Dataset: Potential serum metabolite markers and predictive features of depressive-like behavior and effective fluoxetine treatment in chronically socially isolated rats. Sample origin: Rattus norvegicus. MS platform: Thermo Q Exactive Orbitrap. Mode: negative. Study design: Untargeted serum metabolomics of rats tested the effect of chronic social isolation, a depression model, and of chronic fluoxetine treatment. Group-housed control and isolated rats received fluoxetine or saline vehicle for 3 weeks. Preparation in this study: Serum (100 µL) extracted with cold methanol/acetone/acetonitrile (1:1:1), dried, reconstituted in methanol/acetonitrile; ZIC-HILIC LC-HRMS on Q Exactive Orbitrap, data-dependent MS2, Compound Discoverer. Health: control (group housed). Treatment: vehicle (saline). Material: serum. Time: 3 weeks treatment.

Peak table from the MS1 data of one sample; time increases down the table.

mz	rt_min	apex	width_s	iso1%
96.961	10.45	3.1e4	23	-
94.973	10.45	2.9e4	53	-
138.032	10.45	2.9e4	27	-
146.924	10.45	2.6e4	13	-
94.005	10.45	2.1e4	20	-
243.968	10.50	5.5e5	10	-
132.068	10.50	5.1e5	13	-
100.935	10.50	4.0e5	13	-
144.925	10.50	2.6e5	13	-
115.922	10.50	2.5e5	13	-
174.908	10.50	2.1e5	10	-
99.927	10.50	1.7e5	10	-
89.035	10.56	3.8e4	43	-
162.958	10.56	2.1e4	20	-
309.023	10.61	4.1e4	36	-
636.725	10.67	5.5e5	13	-
720.686	10.67	5.5e5	10	-
884.613	10.67	5.2e5	10	-
468.801	10.67	4.7e5	13	-
804.648	10.67	4.4e5	13	-
384.839	10.67	3.7e5	13	-
886.611	10.67	3.4e5	13	-
674.710	10.67	2.7e5	10	-
370.815	10.67	2.6e5	13	-
120.929	10.67	2.4e5	20	-
300.878	10.67	2.3e5	13	-
286.853	10.67	2.2e5	17	-
538.737	10.67	2.1e5	13	-
424.870	10.67	2.0e5	13	-
844.631	10.67	2.0e5	10	-
340.908	10.67	2.0e5	17	-
454.776	10.67	1.9e5	13	-
622.699	10.67	1.7e5	13	-
364.870	10.67	1.4e5	17	-
540.735	10.67	1.4e5	13	-
456.774	10.67	1.3e5	13	-
218.992	10.67	1.3e5	23	-
508.831	10.67	1.3e5	13	-
235.927	10.67	1.2e5	17	-
624.697	10.67	1.1e5	13	-
256.947	10.67	1.0e5	17	-
592.793	10.67	1.0e5	13	-
81.046	10.67	9.9e4	13	-
142.976	10.67	9.5e4	17	-
708.659	10.67	9.2e4	13	-
706.660	10.67	8.9e4	13	-
125.037	10.67	7.3e4	20	-
554.836	10.67	6.7e4	10	-
202.893	10.67	6.1e4	20	-
386.914	10.67	5.2e4	17	-
470.875	10.67	5.1e4	17	-
170.971	10.67	4.8e4	13	-
60.975	10.67	4.1e4	13	-
510.829	10.67	3.5e4	13	-
84.970	10.67	3.1e4	13	-
700.717	10.67	2.8e4	17	-
111.021	10.67	2.4e4	50	-
374.810	10.67	2.1e4	13	-
122.928	10.67	2.0e4	17	-
89.022	10.73	2.3e5	16	-
288.851	10.73	1.4e5	13	-
372.812	10.73	1.3e5	17	-
448.831	10.73	1.2e5	17	-
128.945	10.73	1.1e5	17	-
280.908	10.73	1.1e5	20	-
128.999	10.73	1.0e5	20	-
132.963	10.73	9.1e4	13	-
532.792	10.73	8.7e4	17	-
616.755	10.73	8.3e4	17	-
196.948	10.73	7.2e4	23	-
128.951	10.73	7.0e4	17	-
145.951	10.73	5.8e4	20	-
128.948	10.73	3.9e4	17	-
450.829	10.73	3.6e4	13	-
134.001	10.73	3.1e4	50	-
302.952	10.73	3.0e4	20	-
366.868	10.73	2.9e4	13	-
175.997	10.73	2.0e4	17	-
290.065	10.78	2.3e5	10	-
245.114	10.78	1.2e5	20	-
90.031	10.78	3.3e4	33	-
77.015	10.78	1.3e4	33	-
277.086	10.84	3.2e5	10	-
332.146	10.84	1.2e5	10	-
89.034	10.84	4.4e4	47	-
115.053	10.89	1.8e5	10	-
159.079	10.89	1.2e5	10	-
86.000	10.89	9.8e4	13	-
754.825	10.89	8.9e4	10	-
224.078	10.89	3.6e4	43	-
263.017	10.89	3.6e4	17	-
250.130	10.89	3.3e4	13	-
174.957	10.89	2.8e4	20	-
273.146	10.89	1.9e4	13	-
181.073	10.89	1.7e4	17	-
121.006	10.89	1.3e4	17	-
162.078	10.89	1.2e4	17	-
156.068	10.89	1.2e4	13	-
103.041	10.95	4.1e5	138	-
132.068	10.95	3.3e5	13	-
254.016	10.95	2.2e5	13	28
289.974	10.95	1.4e5	20	-
795.378	10.95	8.7e4	10	-
140.987	10.95	4.6e4	20	-
853.393	10.95	4.5e4	13	-
274.091	10.95	4.0e4	13	-
246.978	10.95	2.5e4	17	-
89.042	10.95	1.4e4	13	-
146.925	10.95	1.3e4	17	-
541.334	10.95	1.3e4	17	-
110.001	10.95	1.3e4	17	-
243.968	11.00	5.2e5	20	-
269.088	11.00	4.8e5	17	-
119.036	11.00	1.8e5	16	-
115.922	11.00	1.4e5	33	-
118.052	11.00	1.4e5	17	-
300.039	11.00	1.0e5	13	-
293.049	11.00	9.2e4	13	-
315.093	11.00	8.4e4	13	-
203.018	11.00	7.8e4	17	-
173.963	11.00	6.4e4	20	-
209.067	11.00	6.4e4	26	-
131.047	11.00	4.5e4	20	-
155.953	11.00	3.4e4	20	-
241.974	11.00	2.3e4	17	-
133.052	11.00	2.0e4	20	-
115.016	11.00	2.0e4	17	-
183.006	11.00	1.9e4	20	-
100.927	11.00	1.9e4	17	-
149.025	11.00	1.7e4	20	-
245.966	11.00	1.6e4	13	-
123.010	11.00	1.6e4	13	-
194.083	11.00	1.5e4	20	-
109.042	11.00	1.4e4	20	-
159.870	11.00	1.3e4	17	-
166.016	11.00	1.2e4	17	-
127.041	11.00	1.1e4	17	-
251.077	11.00	1.1e4	17	-
61.988	11.06	2.4e5	13	-
132.869	11.06	2.1e5	26	-
215.033	11.06	1.8e5	17	-
190.929	11.06	1.5e5	26	-
99.927	11.06	1.3e5	20	-
89.029	11.06	9.2e4	46	-
66.010	11.06	8.3e4	17	-
155.875	11.06	7.8e4	17	-
220.008	11.06	7.8e4	10	-
98.950	11.06	7.7e4	13	-
171.948	11.06	7.1e4	17	-
83.025	11.06	6.4e4	23	-
146.940	11.06	6.0e4	30	-
136.864	11.06	5.4e4	13	-
89.031	11.06	5.1e4	13	-
217.030	11.06	5.0e4	13	-
172.959	11.06	4.4e4	13	-
126.021	11.06	3.6e4	17	-
93.010	11.06	3.5e4	53	-
157.873	11.06	3.5e4	17	-
114.021	11.06	2.6e4	17	-
82.955	11.06	1.8e4	17	-
188.950	11.06	1.6e4	13	-
457.236	11.06	1.5e4	20	-
342.119	11.06	1.4e4	17	-
306.999	11.06	1.2e4	13	-
151.041	11.06	1.2e4	17	-
149.047	11.11	4.2e5	23	-
231.932	11.11	3.5e5	10	-
133.015	11.11	2.7e5	10	-
89.022	11.11	2.7e5	72	-
147.031	11.11	1.5e5	23	-
134.896	11.11	9.9e4	10	-
221.013	11.11	9.6e4	13	-
217.953	11.11	4.4e4	17	-
201.958	11.11	4.2e4	17	-
191.057	11.11	3.6e4	17	-
387.115	11.22	1.1e5	10	-
127.002	11.27	4.1e5	49	-
780.887	11.27	3.4e5	13	-
306.919	11.27	3.3e5	42	-
384.956	11.27	3.2e5	36	-
238.932	11.27	2.8e5	29	-
746.892	11.27	2.8e5	16	-
104.955	11.27	2.8e5	45	-
248.972	11.27	2.6e5	46	-
510.881	11.27	2.4e5	42	-
678.903	11.27	2.2e5	29	-
65.434	11.27	1.9e5	16	-
800.370	11.27	1.8e5	26	-
248.943	11.27	1.7e5	39	-
170.945	11.27	1.5e5	29	-
130.231	11.27	1.4e5	39	-
117.057	11.27	1.4e5	85	-
651.871	11.27	1.1e5	39	-
240.929	11.27	8.7e4	32	-
74.025	11.33	5.5e5	16	-
123.063	11.33	4.8e5	16	-
292.987	11.33	4.5e5	42	-
84.991	11.33	4.3e5	45	-
625.425	11.33	4.2e5	13	-
428.961	11.33	3.3e5	42	-
79.239	11.33	2.4e5	32	-
712.895	11.33	2.1e5	39	-
62.241	11.33	1.8e5	39	-
96.236	11.33	1.7e5	39	-
113.234	11.33	1.6e5	32	-
154.997	11.33	1.3e5	29	-
671.905	11.33	1.2e5	36	-
739.892	11.33	9.5e4	29	-
225.000	11.38	4.3e5	52	-
248.974	11.38	3.7e5	36	-
112.954	11.38	3.1e5	36	-
91.975	11.38	2.7e5	19	-
68.995	11.38	1.5e5	16	-
685.866	11.38	1.3e5	39	-
782.833	11.38	8.4e4	36	-
180.908	11.38	7.3e4	19	-
733.915	11.44	4.1e5	10	-
894.842	11.44	2.7e5	26	-
112.974	11.44	2.3e5	39	-
100.935	11.44	2.1e5	49	-
112.997	11.44	2.0e5	36	-
144.925	11.44	1.7e5	65	-
108.008	11.44	8.1e4	36	-
65.547	11.44	7.7e4	26	-
90.020	11.44	6.0e4	76	-
262.976	11.49	3.9e5	36	-
867.856	11.49	2.2e5	36	-
700.912	11.49	1.6e5	42	-
719.859	11.49	1.3e5	26	-
617.877	11.49	1.0e5	39	-
76.766	11.49	7.7e4	36	-
765.875	11.55	5.3e5	32	20
589.399	11.55	5.1e5	32	-
738.888	11.55	5.0e5	32	-
88.099	11.55	4.1e5	19	-
806.876	11.55	4.0e5	29	-
76.767	11.55	2.6e5	19	-
520.951	11.55	2.2e5	23	-
180.982	11.55	2.2e5	29	-
632.924	11.55	2.0e5	42	-
113.002	11.55	2.0e5	26	-
84.322	11.55	1.8e5	26	-
874.864	11.55	1.8e5	29	-
766.375	11.55	1.7e5	29	62
698.390	11.55	1.5e5	29	68
664.396	11.55	1.4e5	32	-
467.942	11.55	1.3e5	26	-
630.402	11.55	1.3e5	23	-
95.653	11.55	1.1e5	26	-
147.228	11.55	1.1e5	36	-
164.224	11.55	7.7e4	36	-
317.098	11.55	7.1e4	36	-
73.101	11.55	7.1e4	36	-
181.221	11.55	6.3e4	23	-
360.974	11.60	4.2e5	42	-
629.899	11.60	4.0e5	32	-
833.862	11.60	3.6e5	23	-
496.949	11.60	2.8e5	42	-
595.906	11.60	2.3e5	20	-
180.966	11.60	2.1e5	39	-
112.995	11.60	2.0e5	39	-
732.383	11.60	1.8e5	26	-
69.212	11.60	1.8e5	26	-
644.905	11.60	1.6e5	23	-
72.988	11.60	1.5e5	39	-
591.906	11.60	1.4e5	36	-
768.899	11.60	1.2e5	26	-
555.406	11.60	1.1e5	39	-
753.853	11.60	9.9e4	29	-
399.954	11.60	5.9e4	23	-
512.878	11.65	6.8e4	16	-
242.029	11.71	4.9e5	13	-
752.896	11.71	2.6e5	10	-
376.903	11.71	9.4e4	29	-
195.039	11.76	1.9e5	13	-
239.065	11.76	1.8e5	10	-
73.030	11.76	3.7e4	49	-
455.102	11.82	9.3e4	26	-
112.956	11.87	2.3e5	42	-
180.060	11.92	1.2e5	16	-
163.026	11.92	5.5e4	79	-
145.055	11.98	5.1e5	10	-
189.089	11.98	4.8e5	13	-
145.109	11.98	2.8e5	10	-
325.063	11.98	1.2e5	16	-
271.008	11.98	1.1e5	13	-
86.025	11.98	9.0e4	13	-
112.053	11.98	5.5e4	39	-
126.032	11.98	4.8e4	314	-
158.083	11.98	4.6e4	29	-
164.073	11.98	4.6e4	16	-
144.047	11.98	3.8e4	113	-
89.015	11.98	3.5e4	29	-
173.094	11.98	3.4e4	29	-
101.073	12.03	4.0e5	13	-
125.037	12.03	2.7e5	13	-
230.039	12.03	2.6e5	13	-
109.042	12.03	2.5e5	10	-
205.018	12.03	2.0e5	13	-
130.089	12.03	1.0e5	135	-
72.993	12.03	9.1e4	139	-
209.067	12.03	8.3e4	69	-
181.039	12.03	8.1e4	52	-
110.026	12.03	6.9e4	10	-
98.026	12.03	5.9e4	23	-
96.010	12.03	5.5e4	23	-
148.045	12.03	5.2e4	36	-
387.114	12.09	4.6e5	13	14
71.014	12.09	1.7e5	39	-
166.035	12.09	1.6e5	10	-
263.038	12.09	4.0e4	19	-
74.025	12.14	5.4e5	13	-
216.049	12.14	4.8e5	20	-
272.086	12.14	4.5e5	16	-
299.097	12.14	1.8e5	10	-
291.063	12.14	1.5e5	10	-
201.039	12.14	1.2e5	16	-
243.060	12.14	9.1e4	10	-
340.074	12.14	8.0e4	10	-
261.022	12.14	6.3e4	29	-
446.151	12.14	4.1e4	13	-
138.032	12.14	4.0e4	13	-
280.103	12.14	3.6e4	19	-
85.030	12.14	1.9e4	53	-
193.036	12.19	5.7e5	23	8
240.010	12.19	4.5e5	13	-
284.099	12.19	3.7e5	16	10
176.031	12.19	2.4e5	13	-
267.021	12.19	2.3e5	13	-
132.044	12.19	1.7e5	10	-
307.998	12.19	1.4e5	13	-
367.034	12.19	1.3e5	10	-
77.029	12.19	1.1e5	10	-
95.026	12.19	9.7e4	10	-
216.024	12.19	7.7e4	13	-
189.006	12.19	7.4e4	10	-
111.021	12.19	6.6e4	13	-
201.089	12.19	6.5e4	16	-
70.030	12.19	4.7e4	16	-
217.083	12.19	3.0e4	13	-
141.021	12.19	2.2e4	23	-
159.031	12.19	1.8e4	26	-
128.073	12.19	1.8e4	30	-
75.009	12.25	4.6e5	50	-
149.046	12.25	3.0e5	23	-
189.014	12.25	2.9e5	16	-
105.033	12.25	2.1e5	10	-
161.995	12.25	1.7e5	13	-
133.015	12.25	1.7e5	16	-
147.031	12.25	1.4e5	13	-
196.055	12.25	1.3e5	16	-
256.092	12.25	1.2e5	10	-
262.054	12.25	9.0e4	13	-
89.003	12.25	7.8e4	76	-
161.058	12.25	7.1e4	13	-
176.021	12.25	6.9e4	16	-
166.045	12.25	6.8e4	26	-
171.078	12.25	5.7e4	13	-
203.961	12.25	5.6e4	13	-
250.093	12.25	5.2e4	16	-
163.992	12.25	4.2e4	13	-
191.057	12.25	3.5e4	13	-
221.031	12.25	2.5e4	16	-
322.076	12.25	2.0e4	13	-
77.015	12.25	1.6e4	16	-
564.331	12.25	1.4e4	97	-
165.032	12.25	1.3e4	16	-
61.988	12.30	2.5e5	10	-
247.094	12.30	1.8e5	10	-
66.010	12.30	8.8e4	116	-
176.057	12.30	8.7e4	26	-
115.005	12.30	6.3e4	16	-
89.003	12.30	5.3e4	16	-
269.076	12.30	4.0e4	10	-
135.972	12.30	3.3e4	107	-
119.056	12.30	2.7e4	59	-
166.052	12.30	9.4e3	26	-
101.025	12.36	4.4e5	20	-
200.018	12.36	2.6e5	13	-
222.000	12.36	1.6e5	13	-
88.041	12.36	1.6e5	16	10
219.099	12.36	9.2e4	13	-
205.029	12.36	7.2e4	10	-
289.987	12.36	5.6e4	13	-
227.011	12.36	3.7e4	10	-
138.032	12.41	3.5e4	13	-
89.034	12.41	3.4e4	20	-
111.010	12.41	1.6e4	43	-
160.062	12.41	9.9e3	26	-
129.977	12.47	1.1e5	23	-
155.875	12.47	8.2e4	23	-
112.984	12.47	3.8e4	13	-
452.922	12.47	2.6e4	17	-
230.065	12.47	2.3e4	17	-
94.926	12.47	1.2e4	13	-
127.941	12.47	8.9e3	17	-
101.025	12.52	4.5e5	33	-
201.039	12.52	2.4e5	23	7
86.000	12.52	2.4e5	46	-
162.078	12.52	2.4e5	13	-
